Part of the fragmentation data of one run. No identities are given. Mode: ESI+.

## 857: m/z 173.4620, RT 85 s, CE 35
over 50% at m/z 173.4615.
15 to 50% at m/z 59.5727,80.1082,94.1283,106.8439,117.5212,155.3528.

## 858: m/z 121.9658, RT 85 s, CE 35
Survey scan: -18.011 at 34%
over 50% at m/z 80.0492,83.0436,94.0648.

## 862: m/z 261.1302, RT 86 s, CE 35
over 50% at m/z 261.1302.
15 to 50% at m/z 97.0431,116.0309,196.2446,202.0212,222.9823.

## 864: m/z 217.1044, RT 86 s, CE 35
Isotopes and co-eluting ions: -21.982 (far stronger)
over 50% at m/z 217.1042.
15 to 50% at m/z 139.0151,155.0696,195.8409.

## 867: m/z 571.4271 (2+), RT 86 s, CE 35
over 50% at m/z 133.0852,173.4586.
15 to 50% at m/z 177.1115,280.0388,321.4417,360.5062,390.2343,563.4106,627.1013,640.3147,697.2848,736.5532,815.3510,848.2296.
up to 15% at m/z 115.7102,130.7339,146.1112,162.8194,185.9589,214.2659,233.3164,424.1562.

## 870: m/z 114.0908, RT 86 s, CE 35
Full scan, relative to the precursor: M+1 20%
over 50% at m/z 114.0907.
15 to 50% at m/z 65.9537,89.0544.

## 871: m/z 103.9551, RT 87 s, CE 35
over 50% at m/z 58.0648,60.0805,80.0985,81.8877,87.0628.

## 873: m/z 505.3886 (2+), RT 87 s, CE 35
over 50% at m/z 133.0853,173.4628.
15 to 50% at m/z 177.1114,362.2216.
up to 15% at m/z 123.2507,125.3554,129.4623,137.5206,141.5218,142.4048,158.0940,192.4140,195.1908,221.1378,230.1583,240.3037,285.5226,290.0372,324.4948,356.8449,496.8773,574.0978.

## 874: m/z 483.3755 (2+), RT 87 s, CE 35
over 50% at m/z 133.0852,173.4646.
15 to 50% at m/z 173.4553,177.1114,237.3624,241.2580,247.8789,263.6871,283.1744,339.1794,361.1055,481.1115,504.9454,609.4853,861.2033,966.0219.
up to 15% at m/z 107.0541,134.5525,151.1423,151.3069,163.4232,198.0737.

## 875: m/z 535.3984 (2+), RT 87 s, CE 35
over 50% at m/z 173.4619.
15 to 50% at m/z 133.0854,173.4535,177.1115.
up to 15% at m/z 172.9133,177.6133,186.1085,220.7454,224.4550,234.9630,239.1493,240.7153,274.2169,274.7108,399.3189,411.4734,435.2198,489.8052,589.2351,640.1850,928.2045,932.5492.

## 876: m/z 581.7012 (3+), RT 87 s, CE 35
over 50% at m/z 173.4650.
15 to 50% at m/z 171.1238,173.4554,177.1109,221.1375,225.8698,258.6887,279.8659,281.2945,289.3918,312.3690,328.5122,353.2168,355.8875,578.9758,622.5414,939.2684,1144.3828,1353.9933.

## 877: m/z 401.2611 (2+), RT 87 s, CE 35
over 50% at m/z 89.0592,133.0852,147.3442,147.3549,147.3642,147.3736,173.4618,198.5946,473.5198.
15 to 50% at m/z 145.6600,147.3366,147.3830,157.3805,159.1008,165.8796,177.1119,182.8734,213.0038,295.9715,446.3054,569.4392,648.3749.

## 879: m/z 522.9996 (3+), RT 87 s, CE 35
over 50% at m/z 173.4622.
15 to 50% at m/z 133.0853,177.1113,221.1378.
up to 15% at m/z 131.9458,142.3186,142.9864,146.0930,179.4005,199.1248,251.6647,328.5016,440.8448,452.8347,454.6363.

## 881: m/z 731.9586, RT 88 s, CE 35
over 50% at m/z 89.0599,133.0862.
15 to 50% at m/z 87.0442,137.1286,177.1124,199.1255,221.1388,225.1269,406.3640,443.2855,524.0621,607.1782,611.2889.
up to 15% at m/z 192.7774,253.8727.

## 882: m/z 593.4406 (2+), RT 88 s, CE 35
over 50% at m/z 173.4583.
15 to 50% at m/z 133.0854,173.4674.
up to 15% at m/z 134.0885,136.2976,138.5496,143.3820,149.3300,163.1343,168.9512,177.1117,191.1922,201.5791,276.5819,329.2911,350.1555,520.0978,698.6854,804.2287.

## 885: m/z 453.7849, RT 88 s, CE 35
over 50% at m/z 89.0596,228.0762,252.0107,260.0237,281.6989,395.3647.

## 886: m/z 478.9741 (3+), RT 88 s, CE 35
over 50% at m/z 173.4594.
15 to 50% at m/z 133.0853,177.1119,221.1375.
up to 15% at m/z 125.1717,134.4267,134.9906,148.7072,173.5987,180.5997,223.5612,264.8427,511.2765,652.1025,697.8010,790.7050,1387.9752,1391.9846.

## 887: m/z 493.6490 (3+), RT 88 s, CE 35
over 50% at m/z 133.0852,173.4582,177.1112.
15 to 50% at m/z 131.2032,136.1585,139.4000,143.5771,144.4424,157.2608,161.2699,171.6284,172.9303,186.5237,194.5126,221.1378,227.6805,531.2908,570.7399,605.3917,1427.3463.
up to 15% at m/z 136.1517.

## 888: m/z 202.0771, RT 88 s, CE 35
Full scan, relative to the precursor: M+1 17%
over 50% at m/z 202.0770.
up to 15% at m/z 57.0013,86.0386,86.0632,88.0665,90.9025,96.9828,102.0908,125.9402,151.8700,186.9154.

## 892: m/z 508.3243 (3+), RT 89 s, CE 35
over 50% at m/z 173.4594,491.4288.
15 to 50% at m/z 133.0853,177.1112.
up to 15% at m/z 136.4086,137.7296,141.7278,174.6145,221.1373,223.0819,239.1472,260.7380,305.0761,547.9222,1029.3480,1124.6272.

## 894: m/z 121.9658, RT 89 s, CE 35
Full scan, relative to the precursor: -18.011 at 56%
over 50% at m/z 65.0987,90.9011,94.0023.

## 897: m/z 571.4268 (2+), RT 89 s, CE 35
over 50% at m/z 133.0853,173.4568,173.4663.
15 to 50% at m/z 177.1115,193.9461,221.1373,243.1507,341.3393,436.0135,563.4153,592.3603,1099.6088.
up to 15% at m/z 117.0906,134.0888,192.5832,228.7973,229.2398,244.0789,311.2206,469.9624,537.4641,584.0270.

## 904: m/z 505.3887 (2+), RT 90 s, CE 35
over 50% at m/z 133.0852,173.4645,177.1113.
15 to 50% at m/z 173.4550,199.1244,221.1373,362.2206,488.3636,608.3820,635.3825,886.4901.
up to 15% at m/z 121.7745,126.7308,130.3023,130.4845,159.8347,173.4464,182.2948,284.1496,410.4528,460.2858,919.1172.

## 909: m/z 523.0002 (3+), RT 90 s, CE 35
over 50% at m/z 133.0853,221.1375.
15 to 50% at m/z 161.4395,173.4632,177.1117,186.3203,188.6754,199.1245,218.8999,223.4996,238.3212,240.4832,383.9135,457.5547,746.3894,761.2004,875.7847,1317.9032.
up to 15% at m/z 144.4511.

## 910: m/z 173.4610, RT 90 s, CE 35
over 50% at m/z 78.9601,104.8700,143.8528.

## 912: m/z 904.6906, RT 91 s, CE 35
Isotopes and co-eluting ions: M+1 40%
over 50% at m/z 133.0851,134.9532,144.1861,162.8091,188.8426,218.0050,287.2442,587.7099,703.7648.
15 to 50% at m/z 115.9618.

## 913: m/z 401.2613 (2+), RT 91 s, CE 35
over 50% at m/z 89.0592,133.0853,147.3436,147.3536,147.3627,147.3733,173.4608,177.1109,473.1358,762.8168.
15 to 50% at m/z 133.1061,147.3820,155.6211,164.2506,182.9524,191.4150,214.5420,218.8961,226.8779,420.6008,616.5808,637.7474.

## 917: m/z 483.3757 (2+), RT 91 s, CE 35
over 50% at m/z 133.0853,173.4578.
15 to 50% at m/z 173.4669,177.1116,185.5262,221.1372,284.1784,409.8265,456.5609,487.0706,711.6923.
up to 15% at m/z 98.9683,102.8782,113.6053,120.0925,152.8857,153.9720,175.4985,189.8506,210.7883,238.2271,493.5085.

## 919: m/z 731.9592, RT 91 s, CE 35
over 50% at m/z 89.0599,133.0863.
15 to 50% at m/z 87.0442,177.1126,221.1387,722.3291.
up to 15% at m/z 87.0845,179.0580,190.1973,234.8240,250.8553,321.6619,655.9216.

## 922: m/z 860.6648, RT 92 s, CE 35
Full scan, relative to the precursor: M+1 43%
over 50% at m/z 133.0854,272.7582,304.8681,370.2387,444.6970,784.0980.
15 to 50% at m/z 172.1241,196.8137,232.2264,243.9027,255.7833,259.1476,263.1189,347.0248.

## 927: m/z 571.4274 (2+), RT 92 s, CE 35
over 50% at m/z 133.0853,173.4627.
15 to 50% at m/z 177.1115,221.6392.
up to 15% at m/z 113.5432,115.8064,117.4452,118.4604,120.7632,121.4032,136.5571,137.3415,141.1501,148.0636,205.9941,225.0925,240.6719,302.9198,385.8323,438.0039,478.1858,816.6269.

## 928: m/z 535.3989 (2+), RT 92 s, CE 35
over 50% at m/z 173.4587.
15 to 50% at m/z 133.0853,173.4681,518.9727.
up to 15% at m/z 133.3894,156.6245,167.2228,167.7808,169.9428,176.1971,177.1118,209.8339,213.7453,217.5174,245.5963,268.3832,296.9218,308.7915,309.1865,436.3920,531.7993,763.7081.

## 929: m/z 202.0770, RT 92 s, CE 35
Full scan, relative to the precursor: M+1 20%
over 50% at m/z 202.0769.
up to 15% at m/z 56.9740,83.9326,85.9518,160.1899,192.9439.

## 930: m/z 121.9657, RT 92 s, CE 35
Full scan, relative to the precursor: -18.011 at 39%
over 50% at m/z 80.0490,85.9450,94.0647,113.9191.

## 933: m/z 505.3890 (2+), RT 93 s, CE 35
over 50% at m/z 133.0852,173.4597,177.1111.
15 to 50% at m/z 221.1375,362.2215,362.7232,459.2823.
up to 15% at m/z 102.0669,103.4671,142.5721,152.9803,154.3885,199.1245,217.1114,466.5746,470.7407,524.1415,547.3296,591.3550,673.8184,842.0029.

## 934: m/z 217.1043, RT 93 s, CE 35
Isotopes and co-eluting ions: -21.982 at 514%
over 50% at m/z 217.1040.
15 to 50% at m/z 56.0670,75.9990,81.0999,152.1953,155.0698.

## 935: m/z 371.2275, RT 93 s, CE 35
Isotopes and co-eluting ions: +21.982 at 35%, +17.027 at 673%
over 50% at m/z 173.4584.
15 to 50% at m/z 89.0593.
up to 15% at m/z 74.6075,76.5969,79.3669,123.0563,129.5954,135.0010,147.7009,148.4106,169.2756,250.4855.

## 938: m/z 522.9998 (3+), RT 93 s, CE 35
over 50% at m/z 133.0853,173.4649.
15 to 50% at m/z 173.4554,177.1112,199.1246,207.3225,249.8393,320.9509,353.6272,398.1517,406.4059,420.6442,497.5785,534.0944,572.5987,679.4037.
up to 15% at m/z 141.4357,141.5742.

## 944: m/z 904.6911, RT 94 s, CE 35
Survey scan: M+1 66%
over 50% at m/z 133.0850,225.0433,278.8128,306.2895,355.0693,359.0280,469.7265,627.2721,631.2714,733.7483,769.5089,841.3506.
15 to 50% at m/z 98.9277,101.9823,134.8470.

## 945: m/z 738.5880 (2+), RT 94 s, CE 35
over 50% at m/z 173.4563,173.4668.
15 to 50% at m/z 323.2933,459.5885,703.1387,1170.9143,1213.5422,1383.6544.
up to 15% at m/z 135.3875,143.1550,143.2944,150.4807,167.5038,173.1524,177.4645,182.5329,187.6173,213.5427,226.3130,266.3442,364.3470,431.2981.

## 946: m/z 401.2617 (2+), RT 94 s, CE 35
over 50% at m/z 173.4556,173.4650.
15 to 50% at m/z 89.0592,133.0850,172.3361,204.5240,301.9397,388.1273,410.4556,495.8115,748.6364,779.7072.
up to 15% at m/z 88.1436,90.7041,90.7088,99.4520,107.1539,107.3426,114.1660,114.3478,114.6813,129.4276.

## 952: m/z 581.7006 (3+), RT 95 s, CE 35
over 50% at m/z 173.4605.
up to 15% at m/z 143.4253,154.8655,213.7134,312.1980,316.6083,321.4423,408.4201,410.2376,411.5030,554.9841,723.8877,1004.6204,1173.3259.

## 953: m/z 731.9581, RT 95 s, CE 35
over 50% at m/z 89.0598,133.0863.
15 to 50% at m/z 87.0440,101.9855,125.0154,177.1121,266.8575,270.6981.

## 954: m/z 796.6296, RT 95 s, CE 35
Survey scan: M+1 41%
over 50% at m/z 755.3497.
15 to 50% at m/z 87.0439,101.0254,121.9071,202.0936,260.8484,323.2944,342.6887,364.8174,384.2225,433.1563,758.8367.
up to 15% at m/z 95.8602,101.9878.

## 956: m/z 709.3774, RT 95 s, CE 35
over 50% at m/z 496.2721,608.3975,664.4608.
15 to 50% at m/z 383.1433,384.1468,439.2060,440.2094,495.2690,552.3349.
up to 15% at m/z 89.0600,133.0864,327.0797,328.0830,496.2111,496.2295,551.3317,607.3942,663.4568,664.3613,709.3852.

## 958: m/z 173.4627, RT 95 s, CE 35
over 50% at m/z 173.4594.
up to 15% at m/z 54.4200,60.4089,67.7323,74.3235,106.6393,112.8397,162.3106.

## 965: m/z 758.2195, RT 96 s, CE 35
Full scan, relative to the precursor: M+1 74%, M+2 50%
over 50% at m/z 299.0605.
15 to 50% at m/z 149.0441,167.0546,225.0419,239.0939,281.0501,344.9754,355.0691,359.0277,415.0356,429.0876,503.1064.
up to 15% at m/z 91.0568,221.0834,266.9980,283.0292,285.0090,324.9851,341.0170,342.9966,418.9930,758.2204.

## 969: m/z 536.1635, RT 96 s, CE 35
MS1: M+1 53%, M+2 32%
over 50% at m/z 299.0607.
15 to 50% at m/z 149.0443,167.0548,281.0501,344.9757,415.0359,503.1062.
up to 15% at m/z 73.0465,89.0592,91.0570,114.0729,221.0835,223.0628,225.0421,239.0940,265.0190,283.0294,322.0763,341.0175,359.0276,519.1370,536.1628.

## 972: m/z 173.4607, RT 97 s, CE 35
over 50% at m/z 72.7894,80.9723,115.1873,144.2424,147.3139,147.3517,147.3621,147.3730,147.3814,167.2956,173.4628.
15 to 50% at m/z 52.8590,61.8426,63.7019,63.7959,103.3854,124.1168,147.3412.

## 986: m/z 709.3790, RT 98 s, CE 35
over 50% at m/z 496.2721,608.3975,664.4608.
15 to 50% at m/z 383.1433,384.1468,439.2057,440.2094,495.2690,552.3347.
up to 15% at m/z 327.0795,328.0829,496.2290,551.3312,607.3944,663.4576,664.3613.

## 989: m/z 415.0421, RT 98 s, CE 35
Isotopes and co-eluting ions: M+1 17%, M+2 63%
over 50% at m/z 116.0522,415.0415.
15 to 50% at m/z 172.1146.
up to 15% at m/z 72.0802,84.0611,88.0210,128.1426,229.9719,247.8783,286.0339,344.8654.

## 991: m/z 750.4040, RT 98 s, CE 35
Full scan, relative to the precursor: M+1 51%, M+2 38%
over 50% at m/z 710.3817.
15 to 50% at m/z 694.3506.
up to 15% at m/z 709.3782,735.3770.

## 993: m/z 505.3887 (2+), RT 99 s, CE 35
over 50% at m/z 133.0853,171.1371,173.4570.
15 to 50% at m/z 151.0960,155.0979,173.4665,177.1116,221.1378,223.7698,243.1509,243.7737,300.7461,362.2218,377.1868,473.1009,489.3113,547.3259,582.0916,759.2073,819.4625,865.6716,997.7903.

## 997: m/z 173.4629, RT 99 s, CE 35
over 50% at m/z 173.4595.
up to 15% at m/z 76.9311,83.2197,107.7657,112.6512,150.4689,154.0379.

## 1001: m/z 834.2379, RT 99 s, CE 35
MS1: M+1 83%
over 50% at m/z 299.0612,355.0693,357.0687.
15 to 50% at m/z 91.0569,119.0469,158.1669,160.1946,172.0774,221.0847,232.9778,239.0938,245.7209,267.8339,281.0512,285.0096,296.8234,356.0695,436.0428,738.1195.
up to 15% at m/z 89.9436,103.9639,104.0443.

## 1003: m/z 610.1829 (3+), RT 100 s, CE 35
over 50% at m/z 355.0690.
15 to 50% at m/z 239.0939,285.0086,299.0605,610.1812.
up to 15% at m/z 149.0441,167.0546,173.4575,221.0834,225.0420,268.9775,285.2776,343.3198,344.9753,371.1001,373.0799,400.9841,415.0357,418.9942,489.0546,577.1236,593.4960.

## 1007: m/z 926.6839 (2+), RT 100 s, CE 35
over 50% at m/z 169.6067,173.4633,203.6495,253.0099,391.9572,454.0030,465.3441,591.2170,591.3245,1594.7422,1771.8802.
15 to 50% at m/z 163.7275,173.4557.

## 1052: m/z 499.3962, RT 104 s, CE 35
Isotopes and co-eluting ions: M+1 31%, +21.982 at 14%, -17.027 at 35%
over 50% at m/z 133.1008.
15 to 50% at m/z 80.0820,112.0112,183.2056,220.0531,345.4160,381.4695,482.1515.

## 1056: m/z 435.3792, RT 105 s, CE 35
over 50% at m/z 71.0851,85.1008,89.0592,133.0854,212.1640,272.1695.
15 to 50% at m/z 95.9663,126.8887,132.1347,134.0704,173.7890,271.2910.

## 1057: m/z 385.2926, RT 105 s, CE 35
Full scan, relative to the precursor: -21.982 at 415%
over 50% at m/z 385.2922.
up to 15% at m/z 76.0671,95.0849,114.9038,116.8665,124.0505,180.7860,227.7439,230.7853,238.2552,254.2469,286.7319,294.1107,324.3261,329.9539.

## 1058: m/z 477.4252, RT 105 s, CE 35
over 50% at m/z 71.0854,89.0589,93.0363,139.9852,255.9487,334.0823,361.2302,411.2357.

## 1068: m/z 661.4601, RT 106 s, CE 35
over 50% at m/z 89.0593.
15 to 50% at m/z 87.0436,245.9940,339.6856.

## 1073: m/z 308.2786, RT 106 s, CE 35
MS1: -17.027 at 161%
over 50% at m/z 59.0489,69.0696,81.0694,83.0851,95.0851,97.1009,111.0798,150.8900,222.2672,265.2517.

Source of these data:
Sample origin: Homo sapiens
Acquired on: Obitrap ID-X Tribrid
Study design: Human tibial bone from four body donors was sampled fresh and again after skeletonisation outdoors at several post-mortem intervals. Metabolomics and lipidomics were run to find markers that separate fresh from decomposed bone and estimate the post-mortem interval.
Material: tibial bone
Decomposition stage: Skeletonised
Time: 790 days post-mortem
Method: HILIC, positive ESI, metabolomics
Clinical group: deceased body donor
Data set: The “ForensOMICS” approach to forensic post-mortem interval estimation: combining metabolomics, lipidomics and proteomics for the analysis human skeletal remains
